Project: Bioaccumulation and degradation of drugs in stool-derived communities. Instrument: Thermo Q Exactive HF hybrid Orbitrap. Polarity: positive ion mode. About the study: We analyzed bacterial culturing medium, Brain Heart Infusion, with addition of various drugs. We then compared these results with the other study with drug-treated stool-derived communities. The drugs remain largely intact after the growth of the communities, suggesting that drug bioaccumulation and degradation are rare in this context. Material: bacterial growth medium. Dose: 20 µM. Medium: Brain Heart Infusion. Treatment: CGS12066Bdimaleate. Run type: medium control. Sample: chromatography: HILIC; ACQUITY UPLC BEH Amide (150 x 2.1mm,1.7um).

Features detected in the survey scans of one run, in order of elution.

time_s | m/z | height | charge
20 | 285.8936 | 4.7e6 | -
20 | 72.0813 | 4.2e6 | -
20 | 142.9621 | 3.5e6 | 1
20 | 464.7229 | 3.1e6 | 1
20 | 336.8028 | 3.0e6 | -
20 | 140.9618 | 2.7e6 | 1
20 | 233.9149 | 1.9e6 | -
20 | 111.9686 | 1.8e6 | -
20 | 366.7982 | 1.7e6 | -
20 | 88.0761 | 1.7e6 | -
20 | 235.9131 | 1.7e6 | -
20 | 286.8917 | 1.6e6 | -
20 | 313.1439 | 1.5e6 | -
20 | 100.9324 | 1.3e6 | -
20 | 145.9544 | 1.3e6 | -
20 | 144.9755 | 1.2e6 | -
20 | 144.9888 | 1.2e6 | -
20 | 87.0044 | 1.2e6 | -
20 | 291.8845 | 1.1e6 | -
20 | 115.0949 | 1.1e6 | -
20 | 145.0138 | 1.0e6 | -
20 | 104.1073 | 9.6e5 | -
20 | 95.9738 | 9.5e5 | -
20 | 137.1074 | 9.3e5 | -
20 | 141.9536 | 9.2e5 | -
20 | 130.0976 | 8.5e5 | -
20 | 259.8941 | 8.2e5 | -
20 | 141.9521 | 7.7e5 | -
20 | 129.1024 | 7.5e5 | -
20 | 462.7274 | 7.5e5 | -
20 | 314.8498 | 6.9e5 | -
20 | 144.9731 | 6.8e5 | -
20 | 114.9644 | 6.6e5 | -
20 | 147.9776 | 6.4e5 | -
20 | 141.9894 | 6.4e5 | -
20 | 112.0759 | 5.6e5 | -
20 | 334.8073 | 5.3e5 | -
20 | 144.9486 | 5.0e5 | -
20 | 112.9561 | 4.9e5 | -
20 | 300.8974 | 4.8e5 | -
20 | 368.7937 | 4.5e5 | -
20 | 235.1804 | 4.3e5 | -
20 | 99.0109 | 3.9e5 | -
20 | 112.9670 | 3.8e5 | -
20 | 144.9926 | 3.7e5 | -
20 | 96.9722 | 3.7e5 | -
20 | 400.8224 | 3.3e5 | -
21 | 86.0968 | 3.4e6 | -
21 | 143.9592 | 2.9e6 | -
21 | 303.9042 | 1.8e6 | -
21 | 72.9376 | 1.8e6 | -
21 | 364.7975 | 1.7e6 | -
21 | 405.8243 | 1.6e6 | -
21 | 161.9698 | 1.3e6 | -
21 | 128.9510 | 1.1e6 | -
21 | 145.9792 | 1.1e6 | -
21 | 142.9912 | 9.8e5 | -
21 | 116.9722 | 9.8e5 | -
21 | 129.9588 | 9.0e5 | -
21 | 130.9665 | 7.8e5 | -
21 | 212.0742 | 6.9e5 | -
21 | 98.9618 | 5.6e5 | -
21 | 506.7511 | 5.4e5 | -
21 | 163.9651 | 5.0e5 | -
21 | 304.9027 | 4.7e5 | -
21 | 160.9729 | 4.7e5 | -
21 | 96.9616 | 4.7e5 | -
21 | 114.9565 | 4.5e5 | -
21 | 437.8143 | 4.4e5 | -
21 | 144.9516 | 4.3e5 | -
21 | 210.0585 | 4.1e5 | -
21 | 160.9696 | 3.8e5 | -
21 | 108.5178 | 3.6e5 | -
21 | 98.9696 | 3.4e5 | -
21 | 326.9202 | 2.8e6 | -
21 | 140.9959 | 2.7e6 | -
21 | 692.3454 | 2.2e6 | 1
21 | 141.9834 | 2.0e6 | -
21 | 166.0976 | 1.8e6 | -
21 | 708.5124 | 1.1e6 | -
21 | 332.9111 | 8.8e5 | -
21 | 355.8762 | 6.3e5 | -
21 | 400.8455 | 6.0e5 | -
21 | 360.8206 | 5.2e5 | -
21 | 377.8296 | 4.6e5 | -
21 | 125.9724 | 4.2e5 | -
21 | 390.8378 | 3.6e5 | -
21 | 180.1595 | 1.3e6 | -
21 | 536.1655 | 1.2e6 | -
21 | 107.0706 | 9.2e5 | -
21 | 680.4811 | 8.2e5 | 1
21 | 433.8194 | 7.7e5 | -
21 | 137.0001 | 7.4e5 | -
21 | 228.0075 | 5.5e5 | -
21 | 207.1242 | 5.2e5 | -
21 | 144.9894 | 4.7e5 | -
21 | 663.4537 | 4.3e5 | -
21 | 70.0656 | 3.9e5 | -
21 | 538.1634 | 3.8e5 | -
21 | 218.1540 | 3.4e5 | -
